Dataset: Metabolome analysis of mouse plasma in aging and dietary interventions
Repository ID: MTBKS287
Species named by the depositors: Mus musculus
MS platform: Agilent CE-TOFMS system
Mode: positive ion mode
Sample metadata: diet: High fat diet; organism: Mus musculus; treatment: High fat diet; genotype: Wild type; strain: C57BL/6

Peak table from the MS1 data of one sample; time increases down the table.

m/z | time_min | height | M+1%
87.081 | 35.21 | 2.3e3 | -
84.073 | 35.21 | 2.2e3 | -
129.033 | 35.23 | 8.9e3 | -
66.333 | 35.23 | 6.5e3 | -
107.069 | 35.23 | 3.5e3 | -
66.955 | 35.24 | 3.3e3 | -
183.211 | 35.24 | 2.4e3 | -
107.073 | 35.26 | 3.2e3 | -
129.029 | 35.27 | 8.4e3 | -
68.998 | 35.27 | 5.9e3 | -
66.917 | 35.27 | 3.4e3 | -
297.245 | 35.27 | 2.3e3 | -
161.059 | 35.28 | 3.4e3 | -
67.437 | 35.29 | 2.3e3 | -
153.036 | 35.30 | 7.1e3 | -
165.015 | 35.30 | 2.7e3 | -
116.986 | 35.31 | 5.0e3 | -
425.219 | 35.32 | 7.1e3 | -
182.033 | 35.32 | 3.4e3 | -
107.069 | 35.34 | 4.0e3 | -
66.766 | 35.34 | 3.8e3 | -
297.239 | 35.36 | 2.9e3 | 27
83.149 | 35.36 | 2.7e3 | -
66.230 | 35.37 | 8.2e3 | -
135.028 | 35.37 | 3.7e3 | -
267.228 | 35.37 | 2.5e3 | -
385.291 | 35.38 | 2.8e3 | -
137.032 | 35.38 | 2.2e3 | -
66.469 | 35.39 | 5.3e3 | -
101.013 | 35.40 | 2.5e3 | -
153.031 | 35.42 | 7.7e3 | -
162.991 | 35.42 | 4.6e3 | -
68.019 | 35.42 | 4.3e3 | -
84.962 | 35.42 | 2.8e3 | -
203.078 | 35.42 | 2.8e3 | -
101.009 | 35.43 | 2.6e3 | -
122.059 | 35.43 | 2.3e3 | -
425.213 | 35.44 | 6.8e3 | -
68.021 | 35.47 | 3.9e3 | -
297.246 | 35.47 | 2.7e3 | -
97.211 | 35.47 | 2.4e3 | -
67.446 | 35.47 | 2.3e3 | -
66.277 | 35.48 | 7.2e3 | -
66.865 | 35.48 | 3.5e3 | -
251.073 | 35.48 | 2.7e3 | -
64.980 | 35.49 | 2.8e3 | -
66.474 | 35.50 | 5.4e3 | -
203.073 | 35.51 | 2.9e3 | -
251.079 | 35.52 | 2.3e3 | -
179.029 | 35.53 | 3.2e3 | -
201.112 | 35.53 | 2.4e3 | -
457.346 | 35.54 | 3.0e3 | -
87.080 | 35.54 | 2.8e3 | -
84.073 | 35.58 | 2.2e3 | -
66.437 | 35.60 | 5.6e3 | -
93.092 | 35.60 | 5.1e3 | -
153.035 | 35.61 | 7.2e3 | -
116.996 | 35.61 | 5.1e3 | -
66.648 | 35.61 | 4.5e3 | -
165.008 | 35.63 | 2.5e3 | -
66.029 | 35.64 | 8.8e3 | -
97.209 | 35.64 | 2.4e3 | -
297.245 | 35.66 | 2.3e3 | -
67.479 | 35.66 | 2.3e3 | -
66.493 | 35.67 | 5.2e3 | -
267.228 | 35.68 | 2.3e3 | -
69.000 | 35.69 | 4.7e3 | -
258.110 | 35.69 | 3.1e3 | -
68.019 | 35.70 | 4.1e3 | -
182.033 | 35.71 | 3.1e3 | -
67.465 | 35.72 | 2.3e3 | -
129.029 | 35.74 | 8.5e3 | -
162.995 | 35.76 | 3.7e3 | -
93.053 | 35.76 | 3.4e3 | -
385.298 | 35.76 | 2.6e3 | -
251.073 | 35.78 | 2.5e3 | -
66.936 | 35.79 | 3.4e3 | -
67.181 | 35.79 | 3.3e3 | -
65.996 | 35.81 | 8.8e3 | -
153.031 | 35.82 | 7.4e3 | -
201.112 | 35.82 | 2.4e3 | -
66.024 | 35.83 | 8.6e3 | -
64.017 | 35.83 | 2.7e3 | -
165.015 | 35.83 | 2.5e3 | -
165.063 | 35.84 | 6.8e3 | -
73.064 | 35.84 | 6.6e3 | -
116.996 | 35.84 | 5.0e3 | -
135.028 | 35.84 | 3.5e3 | -
84.962 | 35.84 | 2.2e3 | -
297.245 | 35.86 | 2.7e3 | -
66.846 | 35.87 | 3.6e3 | -
66.879 | 35.88 | 3.6e3 | -
162.995 | 35.88 | 3.4e3 | -
107.073 | 35.89 | 3.4e3 | -
67.285 | 35.89 | 2.7e3 | -
153.036 | 35.90 | 7.3e3 | -
179.037 | 35.94 | 3.1e3 | -
68.072 | 35.96 | 2.8e3 | -
67.399 | 35.96 | 2.5e3 | -
66.390 | 35.98 | 6.2e3 | -
169.045 | 35.98 | 4.0e3 | -
152.130 | 35.99 | 3.1e3 | -
385.298 | 35.99 | 2.5e3 | -
67.536 | 35.99 | 2.3e3 | -
163.025 | 36.00 | 4.5e3 | -
107.069 | 36.00 | 3.8e3 | -
197.229 | 36.00 | 2.3e3 | -
68.023 | 36.04 | 4.0e3 | -
251.110 | 36.04 | 2.7e3 | -
66.437 | 36.06 | 5.4e3 | -
151.059 | 36.07 | 8.0e3 | -
66.456 | 36.07 | 5.1e3 | -
255.088 | 36.07 | 2.9e3 | -
66.024 | 36.10 | 8.6e3 | -
644.012 | 36.10 | 8.3e3 | 19
171.090 | 36.10 | 4.1e3 | -
66.667 | 36.11 | 4.2e3 | -
160.052 | 36.11 | 2.9e3 | -
204.577 | 36.12 | 7.5e3 | -
166.042 | 36.12 | 2.9e3 | -
212.064 | 36.13 | 5.1e3 | -
211.567 | 36.13 | 2.3e3 | -
212.070 | 36.14 | 4.4e3 | -
297.239 | 36.14 | 4.2e3 | -
104.041 | 36.14 | 3.7e3 | -
64.956 | 36.14 | 2.2e3 | -
213.064 | 36.16 | 4.3e3 | -
66.629 | 36.16 | 4.1e3 | -
115.440 | 36.16 | 2.3e3 | -
66.296 | 36.17 | 6.2e3 | -
66.404 | 36.18 | 5.2e3 | -
66.314 | 36.19 | 6.1e3 | -
297.245 | 36.19 | 4.0e3 | -
197.224 | 36.19 | 2.7e3 | -
68.020 | 36.21 | 3.4e3 | -
187.101 | 36.22 | 4.6e3 | -
195.069 | 36.23 | 6.0e3 | -
66.808 | 36.23 | 3.1e3 | -
205.071 | 36.24 | 2.8e3 | -
166.548 | 36.24 | 2.6e3 | -
213.071 | 36.26 | 3.5e3 | -
246.073 | 36.27 | 8.2e3 | -
238.083 | 36.28 | 7.0e3 | -
115.285 | 36.28 | 5.8e3 | -
174.536 | 36.28 | 3.2e3 | -
173.078 | 36.28 | 2.6e3 | -
217.105 | 36.28 | 2.5e3 | -
239.081 | 36.29 | 3.6e3 | -
126.075 | 36.30 | 5.4e3 | -
241.107 | 36.30 | 2.4e3 | -
168.093 | 36.30 | 2.4e3 | -
282.589 | 36.31 | 2.8e3 | -
352.590 | 36.32 | 4.3e3 | -
213.078 | 36.32 | 2.8e3 | -
275.098 | 36.33 | 3.3e3 | -
238.582 | 36.33 | 2.6e3 | -
65.865 | 36.34 | 8.7e3 | -
151.094 | 36.34 | 5.3e3 | -
371.112 | 36.34 | 4.4e3 | -
66.512 | 36.34 | 4.1e3 | -
149.077 | 36.34 | 2.2e3 | -
283.091 | 36.36 | 7.7e3 | 30
185.385 | 36.36 | 3.2e3 | -
328.105 | 36.36 | 3.0e3 | -
328.073 | 36.36 | 2.6e3 | -
246.573 | 36.36 | 2.6e3 | -
215.072 | 36.36 | 2.6e3 | -
112.065 | 36.36 | 2.5e3 | -
93.460 | 36.37 | 8.2e3 | -
103.039 | 36.37 | 6.7e3 | -
284.102 | 36.37 | 5.8e3 | 33
288.077 | 36.37 | 5.7e3 | -
352.583 | 36.37 | 5.3e3 | -
66.441 | 36.37 | 4.7e3 | -
289.093 | 36.37 | 3.9e3 | -
202.563 | 36.37 | 3.7e3 | -
297.239 | 36.37 | 3.3e3 | -
239.087 | 36.37 | 3.1e3 | -
135.069 | 36.37 | 2.9e3 | -
256.107 | 36.37 | 2.5e3 | -
381.107 | 36.37 | 2.4e3 | -
123.067 | 36.37 | 2.4e3 | -
131.084 | 36.37 | 2.2e3 | -
292.093 | 36.38 | 4.9e3 | -
344.596 | 36.38 | 4.2e3 | 56
387.602 | 36.38 | 2.7e3 | -
94.299 | 36.38 | 2.4e3 | -
75.248 | 36.38 | 2.3e3 | -
193.090 | 36.39 | 4.2e3 | -
165.078 | 36.39 | 2.2e3 | -
97.031 | 36.40 | 6.7e3 | -
126.076 | 36.40 | 5.5e3 | -
317.085 | 36.41 | 5.7e3 | 21
107.073 | 36.41 | 4.9e3 | -
135.065 | 36.41 | 2.5e3 | -
115.316 | 36.42 | 4.9e3 | -
66.695 | 36.42 | 3.6e3 | -
59.050 | 36.42 | 2.8e3 | -
77.057 | 36.42 | 2.5e3 | -
128.042 | 36.42 | 2.5e3 | -
